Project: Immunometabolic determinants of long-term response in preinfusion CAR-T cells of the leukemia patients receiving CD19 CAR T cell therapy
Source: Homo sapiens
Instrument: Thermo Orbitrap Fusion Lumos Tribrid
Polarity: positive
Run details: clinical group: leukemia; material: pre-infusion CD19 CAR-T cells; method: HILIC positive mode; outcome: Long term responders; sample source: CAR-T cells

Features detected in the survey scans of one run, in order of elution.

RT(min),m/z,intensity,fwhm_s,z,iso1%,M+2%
4.50,97.0646,1.3e5,2,-,-,-
4.50,204.2230,1.2e5,12,-,-,-
4.50,147.1208,1.1e5,12,-,-,-
4.51,622.4803,1.1e5,4,-,-,-
4.51,169.0018,1.1e5,20,-,-,-
4.51,179.0927,1.0e5,4,-,-,-
4.53,83.0603,8.5e5,8,1,7,-
4.53,118.0862,7.1e5,6,-,-,-
4.53,138.0489,5.9e5,2,-,-,-
4.53,114.0661,2.8e5,24,-,-,-
4.53,200.2373,2.8e5,13,1,20,-
4.53,184.2060,1.8e5,10,-,-,-
4.53,157.1335,1.6e5,14,-,-,-
4.53,97.0647,1.2e5,14,-,-,-
4.53,344.2280,1.2e5,13,-,-,-
4.53,230.2479,1.2e5,13,-,-,-
4.53,175.1077,1.1e5,71,-,-,-
4.55,131.1178,7.0e5,7,-,-,-
4.55,274.2741,1.7e5,12,-,-,-
4.56,178.2842,2.5e5,3,-,-,-
4.58,115.0865,6.4e5,2,-,-,-
4.58,678.4699,2.8e5,3,1,33,-
4.58,690.4702,1.2e5,3,-,-,-
4.59,147.1128,6.9e5,28,-,-,-
4.59,277.1911,2.5e5,10,-,-,-
4.59,676.4547,1.3e5,3,-,-,-
4.59,157.1699,1.3e5,11,-,-,-
4.59,137.0587,1.3e5,16,-,-,-
4.60,131.1178,9.8e5,3,-,-,-
4.61,650.4390,1.0e6,3,1,35,-
4.61,124.0869,8.9e5,4,-,-,-
4.61,83.0603,6.6e5,4,-,-,-
4.61,137.0393,1.4e5,11,-,-,-
4.63,125.1073,4.5e5,35,-,-,-
4.63,636.4232,2.4e5,3,1,40,-
4.65,118.0862,7.6e5,7,-,-,-
4.65,218.2114,4.6e5,20,1,13,-
4.65,306.0053,2.7e5,13,1,20,-
4.65,273.0843,2.1e5,8,-,-,-
4.65,482.3605,1.4e5,12,-,-,-
